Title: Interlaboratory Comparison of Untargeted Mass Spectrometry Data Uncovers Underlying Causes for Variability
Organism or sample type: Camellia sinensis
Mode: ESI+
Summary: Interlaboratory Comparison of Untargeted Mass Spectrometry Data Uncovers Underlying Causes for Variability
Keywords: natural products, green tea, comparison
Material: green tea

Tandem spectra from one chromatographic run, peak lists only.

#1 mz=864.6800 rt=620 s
639.4854, 100

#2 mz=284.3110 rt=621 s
284.2968, 100
284.3363, 15

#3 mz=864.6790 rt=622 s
639.4933, 100

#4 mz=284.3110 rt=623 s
283.2646, 1
284.2972, 100
284.3349, 20

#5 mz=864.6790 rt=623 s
639.4838, 100

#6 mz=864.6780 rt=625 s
639.4967, 100
782.5681, 76

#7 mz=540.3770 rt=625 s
371.1647, 100
503.4556, 50

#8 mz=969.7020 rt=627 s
969.5712, 1
969.6688, 100
969.7593, 3

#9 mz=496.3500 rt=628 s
371.1630, 100

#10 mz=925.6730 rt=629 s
925.5527, 1
925.6423, 100
925.7344, 3

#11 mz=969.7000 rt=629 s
883.6265, 100

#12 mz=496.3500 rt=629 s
371.1629, 94
372.1645, 30
401.2245, 100
402.2271, 43
457.2839, 37
458.2948, 21

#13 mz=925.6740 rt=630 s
925.5168, 1
925.5596, 1
925.6423, 100
925.7347, 3

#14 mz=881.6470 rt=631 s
880.6257, 1
881.5232, 1
881.6166, 100
881.7087, 2

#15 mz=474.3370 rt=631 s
307.1083, 28
363.1725, 100
419.2334, 28

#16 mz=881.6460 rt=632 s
880.6279, 1
881.5250, 1
881.6172, 100
881.7086, 3

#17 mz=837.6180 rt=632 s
613.4808, 100

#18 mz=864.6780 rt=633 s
639.4955, 100

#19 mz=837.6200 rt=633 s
613.4796, 100
614.4836, 35

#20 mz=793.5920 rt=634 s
793.4779, 1
793.5633, 100
793.6478, 3

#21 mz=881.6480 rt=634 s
795.5668, 100
796.5660, 57

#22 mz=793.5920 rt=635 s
793.4795, 1
793.5646, 100
793.6492, 3

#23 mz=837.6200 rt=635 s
579.2843, 15
613.4809, 100
614.4813, 39
615.4931, 22

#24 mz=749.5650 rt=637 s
749.4524, 1
749.5383, 100
749.6208, 3

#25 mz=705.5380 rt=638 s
705.4409, 1
705.5127, 100
705.5925, 3

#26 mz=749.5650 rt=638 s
748.5715, 1
749.4633, 1
749.5388, 100
749.6235, 2

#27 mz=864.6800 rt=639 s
639.4976, 100

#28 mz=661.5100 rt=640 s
551.3292, 64
607.3915, 100
608.3925, 35

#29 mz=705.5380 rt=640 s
607.3920, 86
608.3924, 53
663.4509, 100
664.4552, 56

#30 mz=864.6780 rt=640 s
639.4952, 100
640.4943, 50
641.5015, 46

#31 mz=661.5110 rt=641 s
495.2649, 18
551.3289, 66
552.3315, 23
607.3919, 100
608.3931, 38

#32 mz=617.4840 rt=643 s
616.4449, 1
616.5743, 1
617.3287, 1
617.3727, 1
617.4600, 100
617.5385, 3
617.5770, 1

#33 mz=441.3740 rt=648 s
95.0878, 20
149.0223, 23
156.1390, 100
341.0166, 83
357.1463, 61
358.1487, 45
359.1461, 56
399.1726, 20
399.2079, 77
400.2121, 61
401.1543, 24
401.2108, 31

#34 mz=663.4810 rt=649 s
301.1568, 2
311.2947, 3
495.2662, 20
496.2691, 3
551.3280, 65
552.3303, 24
553.3353, 5
607.3904, 100
608.3947, 44
609.3994, 8

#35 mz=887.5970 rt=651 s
221.0847, 36
281.0513, 33
341.0175, 44
355.0712, 100
356.0698, 26
429.0898, 93
430.0909, 40
609.2710, 40

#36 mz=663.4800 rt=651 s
311.2946, 2
495.2653, 22
496.2685, 7
551.3279, 61
552.3309, 27
553.3310, 3
607.3902, 100
608.3930, 44
609.3973, 10

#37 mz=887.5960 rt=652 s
221.0849, 32
281.0516, 38
341.0205, 34
355.0699, 95
429.0900, 100
609.2626, 38

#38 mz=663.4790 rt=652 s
219.1754, 2
311.2945, 3
495.2656, 22
496.2679, 9
551.3290, 68
552.3304, 26
553.3339, 6
607.3914, 100
608.3943, 46
609.3979, 10
648.6293, 2

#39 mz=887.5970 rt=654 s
221.0851, 37
281.0505, 41
341.0198, 33
355.0707, 86
356.0690, 24
429.0887, 100
430.0880, 35
609.2670, 34

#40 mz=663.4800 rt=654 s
301.1542, 3
495.2663, 19
496.2690, 6
551.3278, 65
552.3297, 25
553.3308, 5
607.3896, 100
608.3925, 44
609.3998, 9

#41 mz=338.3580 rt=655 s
256.2635, 100
257.2666, 18

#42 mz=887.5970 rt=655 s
221.0851, 29
281.0506, 45
341.0189, 36
355.0683, 84
429.0877, 100
430.0862, 43
609.2676, 31

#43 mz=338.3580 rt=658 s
256.2635, 100
257.2668, 18
258.2693, 2
298.3091, 3

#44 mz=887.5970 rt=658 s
221.0842, 34
281.0511, 31
341.0173, 32
355.0694, 100
429.0886, 86
430.0890, 30
431.0860, 18
609.2705, 22

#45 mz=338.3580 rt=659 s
83.0859, 3
256.2635, 100
257.2661, 17
258.2694, 2
298.3059, 4

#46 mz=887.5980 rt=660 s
221.0847, 36
281.0503, 30
341.0164, 34
355.0706, 76
356.0698, 24
429.0869, 100
430.0915, 30
609.2698, 19

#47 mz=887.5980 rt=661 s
221.0847, 33
281.0515, 34
341.0165, 30
355.0698, 92
356.0697, 28
429.0894, 100
430.0902, 30
609.2720, 27

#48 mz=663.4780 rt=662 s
301.1570, 2
495.2654, 21
496.2686, 7
551.3281, 67
552.3313, 23
553.3325, 5
607.3905, 100
608.3945, 48
609.3958, 10

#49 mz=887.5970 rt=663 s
221.0852, 38
281.0525, 36
341.0175, 44
355.0704, 87
356.0721, 22
429.0894, 100
430.0891, 32
609.2765, 15

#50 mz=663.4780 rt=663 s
495.2655, 20
496.2690, 6
551.3282, 65
552.3316, 23
553.3344, 5
607.3917, 100
608.3941, 43
609.3990, 8
648.6252, 2

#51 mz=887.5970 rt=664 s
221.0836, 40
281.0512, 40
341.0179, 39
355.0690, 95
356.0706, 26
429.0888, 100
430.0879, 31
431.0858, 16
609.2671, 19

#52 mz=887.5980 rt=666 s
221.0846, 35
281.0514, 38
341.0173, 37
355.0694, 80
356.0716, 20
429.0890, 100
430.0887, 32
609.2678, 19

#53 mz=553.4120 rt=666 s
263.1989, 5
313.1812, 100
314.1841, 20
315.1781, 7

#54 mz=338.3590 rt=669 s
69.0698, 17
81.0703, 21
83.0860, 37
95.0860, 26
97.1016, 48
109.1019, 23
111.1173, 33
114.0920, 25
121.1016, 22
123.1173, 17
128.1078, 20
135.1175, 32
149.1327, 28
163.1485, 19
303.3047, 83
304.3080, 21
321.3154, 100
322.3186, 25

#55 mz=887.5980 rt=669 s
221.0846, 33
281.0514, 30
295.1068, 11
341.0176, 32
342.0181, 9
355.0707, 85
356.0715, 19
357.0681, 10
415.0372, 11
429.0884, 100
430.0896, 32
431.0884, 14
591.2635, 13
609.2695, 11
869.5551, 11

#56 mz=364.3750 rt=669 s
83.0858, 55
95.0846, 26
97.1022, 13
100.0759, 19
100.1127, 100
109.1015, 19
111.1161, 18
135.1187, 14
247.2412, 39
265.2508, 20
282.2820, 97
283.2797, 22
284.2964, 43
324.9885, 20
326.3450, 19
326.9663, 48
327.0823, 21
330.3177, 15

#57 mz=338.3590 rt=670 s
69.0700, 19
81.0702, 21
83.0858, 40
95.0860, 28
97.1015, 51
109.1016, 24
111.1172, 36
114.0918, 26
121.1015, 22
123.1173, 18
128.1079, 22
135.1174, 34
149.1331, 28
163.1485, 19
303.3046, 82
304.3077, 23
321.3152, 100
322.3187, 26

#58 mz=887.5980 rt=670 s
147.0661, 10
207.0302, 9
221.0844, 37
281.0505, 35
282.0517, 11
295.1033, 9
341.0181, 39
342.0188, 8
355.0690, 91
356.0711, 23
357.0682, 8
429.0880, 100
430.0894, 33
431.0885, 14
591.2589, 14
609.2732, 19
869.5569, 8

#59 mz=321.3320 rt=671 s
67.0537, 10
69.0693, 15
81.0701, 20
83.0863, 23
95.0854, 27
97.1024, 28
109.1005, 17
111.1181, 19
121.0994, 12
123.1172, 13
135.1186, 19
149.1322, 11
281.0515, 96
282.0521, 37
283.0493, 16
284.2954, 100
303.3047, 57
304.3075, 12

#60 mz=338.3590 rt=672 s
69.0701, 22
81.0706, 19
83.0861, 39
95.0862, 30
97.1015, 49
109.1018, 26
111.1170, 36
114.0921, 25
121.1020, 20
128.1074, 20
135.1172, 31
142.1236, 18
149.1331, 26
256.2630, 30
303.3051, 82
304.3080, 22
321.3153, 100
322.3187, 27

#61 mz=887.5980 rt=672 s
147.0661, 8
207.0323, 9
221.0838, 37
222.0843, 6
281.0517, 33
282.0550, 8
295.1019, 12
341.0172, 36
342.0194, 7
355.0706, 83
356.0705, 20
357.0667, 8
429.0882, 100
430.0882, 29
431.0850, 14
503.1094, 6
591.2596, 7
609.2689, 12

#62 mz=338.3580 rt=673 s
69.0701, 18
81.0705, 19
83.0857, 33
95.0862, 27
97.1017, 45
109.1014, 23
111.1174, 35
114.0920, 24
121.1017, 20
128.1068, 18
135.1183, 28
149.1331, 28
163.1479, 18
256.2634, 42
303.3047, 80
304.3074, 21
321.3157, 100
322.3193, 28

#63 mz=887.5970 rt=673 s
147.0660, 6
207.0328, 7
221.0842, 31
281.0516, 31
282.0497, 6
295.1033, 11
341.0177, 32
342.0198, 7
355.0698, 80
356.0714, 21
357.0687, 6
415.0386, 6
429.0887, 100
430.0900, 32
431.0893, 11
591.2581, 12
609.2707, 11
869.5536, 9

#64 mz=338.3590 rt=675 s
69.0699, 19
81.0700, 22
83.0863, 39
95.0862, 28
97.1017, 49
109.1013, 27
111.1174, 35
114.0915, 26
121.1011, 23
128.1071, 23
135.1171, 31
149.1328, 33
163.1485, 23
256.2639, 53
303.3045, 82
304.3076, 18
321.3151, 100
322.3180, 26

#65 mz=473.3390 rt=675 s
305.1296, 7
361.1929, 100
362.1960, 23
363.1986, 3
417.2553, 90
418.2591, 25
419.2635, 3

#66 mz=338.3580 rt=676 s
69.0700, 24
81.0701, 23
83.0860, 47
95.0866, 25
97.1015, 49
109.1018, 27
111.1180, 36
114.0917, 26
121.1011, 21
123.1170, 20
128.1076, 22
135.1173, 30
149.1333, 29
256.2641, 47
303.3050, 77
304.3074, 18
321.3156, 100
322.3187, 24

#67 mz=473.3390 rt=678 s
95.0868, 3
156.1411, 4
283.2618, 5
361.1924, 39
362.1837, 3
362.2021, 7
417.2544, 38
418.2557, 10
431.1778, 5
431.3320, 5
432.1833, 4
433.1878, 5
433.3315, 7
433.3638, 3
433.3876, 5
457.2880, 4
457.3979, 4
473.3434, 100

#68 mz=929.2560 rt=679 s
356.0710, 45
357.0600, 38
372.1021, 73
373.1021, 100
374.1000, 48
431.0858, 37
927.7391, 38

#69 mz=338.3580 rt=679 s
83.0857, 40
95.0853, 24
97.1020, 54
100.0772, 19
109.1021, 26
111.1175, 35
114.0920, 27
121.1016, 24
123.1175, 19
128.1072, 22
135.1178, 39
149.1331, 32
163.1475, 19
256.2640, 100
303.3058, 91
304.3084, 18
321.3149, 96
322.3203, 26

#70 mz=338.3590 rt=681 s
81.0703, 24
83.0852, 37
95.0866, 27
97.1014, 43
109.1021, 21
111.1170, 37
114.0924, 31
121.1026, 23
123.1168, 21
128.1079, 18
135.1178, 32
149.1326, 33
163.1491, 18
256.2646, 100
298.3079, 20
303.3040, 82
321.3149, 93
322.3165, 18

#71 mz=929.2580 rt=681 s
357.0651, 60
372.1079, 49
373.1006, 100
431.0900, 57
447.1179, 50
927.7497, 60

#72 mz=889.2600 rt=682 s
147.0661, 8
207.0331, 9
221.0848, 36
222.0858, 8
281.0511, 33
282.0521, 9
295.1034, 12
341.0185, 37
342.0186, 11
343.0152, 8
355.0702, 89
356.0706, 30
357.0685, 15
415.0374, 7
429.0892, 100
430.0899, 40
431.0882, 26
887.5678, 6

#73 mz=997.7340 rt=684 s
996.6906, 1
997.5945, 1
997.7007, 100
997.7969, 2

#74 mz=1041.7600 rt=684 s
1040.7101, 1
1041.7274, 100
1041.8247, 2
